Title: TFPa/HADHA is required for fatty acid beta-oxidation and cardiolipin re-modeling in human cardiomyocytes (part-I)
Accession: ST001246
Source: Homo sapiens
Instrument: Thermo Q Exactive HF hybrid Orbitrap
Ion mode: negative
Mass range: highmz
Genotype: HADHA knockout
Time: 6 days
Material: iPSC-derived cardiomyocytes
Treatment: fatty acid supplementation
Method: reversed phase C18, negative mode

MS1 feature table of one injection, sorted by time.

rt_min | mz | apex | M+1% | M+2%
8.41 | 1513.9334 | 1.9e5 | 83 | 42
8.43 | 1423.9658 | 1.9e7 | 89 | 41
8.43 | 1530.9264 | 4.2e5 | - | -
8.45 | 1526.0083 | 3.7e5 | 103 | -
8.45 | 1532.9274 | 1.8e5 | 65 | -
8.48 | 1449.9804 | 1.0e8 | 89 | 42
8.48 | 1471.9614 | 1.4e7 | 93 | -
8.48 | 1553.9663 | 9.7e5 | 98 | -
8.48 | 1547.9464 | 7.5e5 | 92 | -
8.48 | 1449.7665 | 7.0e5 | 79 | 37
8.48 | 1450.1943 | 6.7e5 | 88 | 34
8.48 | 1540.9558 | 3.9e5 | - | -
8.48 | 1531.9146 | 3.6e5 | - | -
8.48 | 1534.9511 | 3.0e5 | - | -
8.48 | 1468.9515 | 2.7e5 | 117 | -
8.48 | 1450.2566 | 2.4e5 | 230 | -
8.48 | 1550.9140 | 2.4e5 | 88 | -
8.48 | 1470.4610 | 2.3e5 | 14 | 42
8.48 | 1488.9272 | 2.3e5 | - | -
8.48 | 1449.7045 | 2.1e5 | - | -
8.48 | 1635.9632 | 1.9e5 | - | -
8.48 | 1630.9543 | 1.8e5 | - | -
8.48 | 1621.9578 | 1.5e5 | - | -
8.50 | 1549.9587 | 2.6e5 | - | -
8.51 | 1529.9229 | 4.1e5 | - | -
8.51 | 1539.9457 | 3.8e5 | - | -
8.51 | 1629.9462 | 1.8e5 | - | -
8.51 | 1541.9509 | 1.7e5 | - | -
8.52 | 1555.9558 | 5.2e5 | - | -
8.52 | 1493.9395 | 2.6e5 | 88 | -
8.52 | 1455.9931 | 2.3e5 | - | -
8.52 | 1535.9645 | 2.2e5 | 64 | 30
8.52 | 1487.9244 | 2.0e5 | - | -
8.52 | 1636.9673 | 1.6e5 | - | -
8.52 | 1575.9660 | 1.5e5 | - | -
8.53 | 1481.0090 | 1.9e5 | - | -
8.55 | 1480.0094 | 7.6e5 | - | -
8.56 | 1411.9654 | 2.4e5 | 78 | -
8.57 | 1475.9957 | 1.7e7 | 91 | 45
8.57 | 1497.9771 | 4.6e6 | 95 | -
8.57 | 1579.9818 | 5.4e5 | - | -
8.57 | 1556.9411 | 4.8e5 | 81 | 39
8.57 | 1581.9805 | 3.1e5 | - | -
8.57 | 1573.9673 | 2.0e5 | 107 | -
8.57 | 1565.9632 | 1.9e5 | 88 | 39
8.57 | 1520.9617 | 1.8e5 | - | -
8.57 | 1560.9699 | 1.6e5 | 91 | 44
8.57 | 1661.9900 | 1.7e5 | - | -
8.58 | 1580.9845 | 4.8e5 | - | -
8.58 | 1582.9597 | 3.3e5 | 70 | 40
8.58 | 1519.9571 | 1.7e5 | - | -
8.62 | 1437.9815 | 6.1e5 | 97 | 43
8.62 | 1459.9643 | 2.2e5 | 84 | -
8.68 | 1502.0124 | 2.9e6 | 91 | 47
8.68 | 1523.9944 | 9.6e5 | 91 | 50
8.68 | 1463.9984 | 3.6e5 | 94 | 45
8.68 | 1347.9340 | 1.8e5 | 83 | -
8.71 | 1395.9306 | 1.8e5 | 85 | -
8.72 | 1421.9474 | 6.1e5 | 89 | -
8.72 | 1373.9492 | 5.9e5 | 80 | 38
8.73 | 1506.9223 | 1.6e5 | - | -
8.75 | 1399.9647 | 2.3e6 | 83 | 40
8.75 | 1529.9464 | 1.9e5 | 108 | -
8.75 | 1507.9194 | 1.5e5 | 46 | -
8.76 | 1447.9626 | 2.1e6 | 87 | -
8.76 | 1505.9212 | 1.6e5 | - | -
8.76 | 1529.0283 | 3.8e5 | - | -
8.78 | 1495.9599 | 2.5e5 | 89 | -
8.78 | 1425.9813 | 1.0e7 | 85 | 41
8.78 | 1473.9772 | 9.3e6 | 91 | 61
8.78 | 1556.9853 | 8.4e5 | - | -
8.78 | 1558.9585 | 5.2e5 | - | -
8.78 | 1531.9359 | 4.6e5 | 104 | 89
8.78 | 1528.0267 | 4.4e5 | - | -
8.78 | 1550.9639 | 3.4e5 | - | -
8.78 | 1541.9637 | 3.3e5 | 92 | -
8.78 | 1452.2105 | 3.1e5 | 73 | -
8.78 | 1452.1683 | 2.1e5 | - | -
8.78 | 1537.9758 | 2.0e5 | - | -
8.78 | 1637.9897 | 1.9e5 | 109 | -
8.78 | 1632.9695 | 1.7e5 | 61 | -
8.78 | 1530.0374 | 1.6e5 | - | -
8.78 | 1623.9676 | 1.6e5 | - | -
8.80 | 1452.9995 | 3.8e7 | 48 | 17
8.80 | 1555.9818 | 8.3e5 | - | -
8.80 | 1631.9702 | 1.8e5 | - | -
8.81 | 1549.9631 | 4.2e5 | - | -
8.81 | 1451.7817 | 2.8e5 | 80 | 41
8.81 | 1551.9718 | 2.0e5 | - | -
8.81 | 1560.9583 | 1.9e5 | - | -
8.82 | 1451.9963 | 4.3e7 | - | -
8.82 | 1457.0100 | 3.7e5 | - | -
8.82 | 1624.9760 | 1.7e5 | 48 | -
8.83 | 1557.9729 | 4.9e5 | - | -
8.83 | 1559.9579 | 3.7e5 | - | -
8.83 | 1536.9698 | 2.5e5 | - | -
8.84 | 1478.0112 | 1.3e7 | 91 | 45
8.84 | 1576.9855 | 1.5e5 | - | -
8.86 | 1499.9927 | 3.2e6 | 92 | -
8.86 | 1581.9978 | 3.3e5 | 95 | -
8.88 | 1583.9956 | 2.0e5 | - | -
8.89 | 1585.9740 | 1.7e5 | 53 | 25
8.91 | 1504.0272 | 1.2e6 | 95 | 47
8.91 | 1526.0098 | 4.0e5 | 87 | -
8.91 | 1584.9737 | 2.2e5 | - | -
8.91 | 1439.9980 | 2.1e5 | 79 | 42
8.91 | 1460.0030 | 1.5e5 | 84 | 63
9.00 | 1466.0145 | 2.0e5 | 93 | -
9.01 | 1349.9503 | 2.5e5 | 83 | 36
9.06 | 1375.9655 | 9.1e5 | 89 | 37
9.06 | 1425.9777 | 5.6e5 | - | -
9.06 | 1397.9471 | 3.0e5 | 75 | -
9.06 | 1530.0452 | 1.5e5 | - | -
9.08 | 1508.9393 | 1.9e5 | - | -
9.09 | 1402.9842 | 2.8e6 | - | -
9.10 | 1401.9808 | 3.2e6 | - | -
9.10 | 1403.9871 | 1.2e6 | 34 | 9
9.10 | 1423.9633 | 9.5e5 | 86 | -
9.10 | 1509.9372 | 1.5e5 | - | -
9.10 | 1427.9974 | 5.8e6 | 85 | 40
9.10 | 1478.0055 | 1.8e6 | - | -
9.10 | 1449.9784 | 1.7e6 | 87 | -
9.10 | 1531.9744 | 2.0e5 | 93 | -
9.10 | 1507.9372 | 1.7e5 | - | -
9.12 | 1533.9553 | 2.3e5 | - | -
9.12 | 1535.9554 | 2.1e5 | - | -
9.12 | 1456.0189 | 3.1e6 | - | -
9.12 | 1458.0248 | 3.1e5 | - | -
9.13 | 1454.0126 | 7.6e6 | 88 | -
9.13 | 1475.9936 | 2.3e6 | 89 | -
9.13 | 1457.0218 | 1.1e6 | - | -
9.13 | 1557.9990 | 2.8e5 | 84 | 70
9.13 | 1534.9554 | 2.8e5 | - | -
9.18 | 1480.0272 | 3.2e6 | 89 | 43
9.18 | 1502.0092 | 1.1e6 | 90 | -
9.18 | 1584.0156 | 1.4e5 | 81 | -
9.19 | 1506.0432 | 4.2e5 | 88 | 42
9.19 | 1528.0273 | 1.4e5 | 90 | -
9.37 | 1403.9972 | 3.4e6 | 88 | 40
9.37 | 1377.9819 | 1.3e6 | 86 | 42
9.37 | 1425.9795 | 1.2e6 | 86 | 53
9.37 | 1399.9635 | 4.2e5 | 88 | 41
9.37 | 1475.9953 | 2.2e5 | 90 | -
9.37 | 1351.9661 | 1.8e5 | 76 | 37
9.38 | 1455.0148 | 5.9e5 | - | -
9.39 | 1454.0090 | 7.6e5 | - | -
9.43 | 1430.0133 | 2.0e6 | 86 | 42
9.43 | 1451.9947 | 7.0e5 | 88 | -
9.43 | 1480.0242 | 4.2e5 | - | -
9.44 | 1456.0283 | 1.4e6 | 84 | 42
9.44 | 1478.0100 | 4.9e5 | 85 | -
9.47 | 1482.0433 | 4.2e5 | 80 | -
9.47 | 1504.0268 | 1.6e5 | 87 | -
9.48 | 1484.0508 | 1.7e5 | - | -
9.73 | 1432.0298 | 2.9e5 | 88 | 43
9.73 | 1406.0138 | 1.7e5 | 81 | -
9.79 | 1458.0448 | 2.3e5 | 84 | 41
11.92 | 1264.0293 | 1.9e5 | 90 | 42
12.02 | 1222.9147 | 2.4e5 | - | -
12.03 | 1223.9164 | 2.3e5 | 61 | -
12.05 | 1262.0127 | 3.7e5 | 98 | 47
12.11 | 1205.8889 | 1.8e5 | 106 | -
12.14 | 1304.1684 | 7.5e5 | 104 | 53
12.14 | 1290.1528 | 3.4e5 | 102 | 52
12.15 | 1280.1239 | 3.5e5 | 98 | 84
12.17 | 1326.1891 | 1.4e5 | 110 | 55
12.19 | 1336.9999 | 1.4e5 | - | -
12.19 | 1257.0536 | 5.5e5 | 65 | -
12.19 | 1247.9337 | 3.6e5 | 96 | 74
12.19 | 1444.1804 | 1.9e5 | - | -
12.22 | 1372.2304 | 2.5e6 | 108 | 62
12.22 | 1358.2148 | 1.1e6 | 104 | 56
12.22 | 1348.1865 | 1.1e6 | 100 | 78
12.22 | 1376.2199 | 1.9e5 | 52 | 17
12.22 | 1432.1001 | 1.8e5 | - | -
12.22 | 1485.2264 | 2.4e5 | - | -
12.22 | 1259.0559 | 1.6e5 | - | -
12.27 | 1440.2937 | 2.0e6 | 110 | 65
12.27 | 1426.2783 | 9.5e5 | 110 | 59
12.27 | 1416.2493 | 7.3e5 | 109 | 90
12.28 | 1486.2272 | 1.7e5 | - | -
12.29 | 1370.1374 | 1.1e6 | 113 | 77
12.29 | 1328.0906 | 6.0e5 | 108 | 79
12.29 | 1256.0510 | 5.6e5 | - | -
12.29 | 1406.1080 | 2.3e5 | 109 | 105
12.29 | 1442.1776 | 2.2e5 | 111 | -
12.29 | 1430.0965 | 1.9e5 | 110 | -
12.29 | 1552.3041 | 1.9e5 | 123 | 90
12.29 | 1484.2241 | 1.9e5 | - | -
12.29 | 1292.0282 | 1.7e5 | 110 | 89
12.31 | 1508.3563 | 5.2e5 | 113 | 66
12.31 | 1494.3407 | 2.5e5 | 109 | 61
12.32 | 1484.3142 | 1.7e5 | 109 | 101
12.45 | 1222.3148 | 5.0e5 | 95 | 46
12.45 | 1208.2999 | 4.7e5 | 91 | 44
12.48 | 1250.3459 | 4.2e5 | 98 | 48
12.48 | 1266.3686 | 2.1e5 | - | -
12.48 | 1236.3305 | 2.1e5 | 95 | 46
12.49 | 1264.3614 | 4.5e5 | 96 | -
12.50 | 1278.3771 | 2.0e5 | - | -
12.52 | 1292.3926 | 4.1e5 | 100 | 48
12.52 | 1306.4082 | 4.0e5 | 101 | 50
12.52 | 1279.3807 | 2.0e5 | - | -
12.54 | 1335.4429 | 3.5e5 | 50 | 18
12.54 | 1320.4240 | 1.8e5 | 101 | 54
12.56 | 1348.4549 | 3.5e5 | 101 | 57
12.56 | 1334.4393 | 3.3e5 | - | -
12.59 | 1390.5017 | 2.8e5 | 106 | 59
12.59 | 1376.4863 | 2.8e5 | 103 | 54
12.61 | 1418.5339 | 2.0e5 | 106 | 61
12.64 | 1432.5493 | 2.0e5 | 113 | 63
12.64 | 1475.5993 | 1.6e5 | 60 | -
12.64 | 1460.5803 | 1.5e5 | 107 | 62
12.66 | 1474.5960 | 1.5e5 | - | -
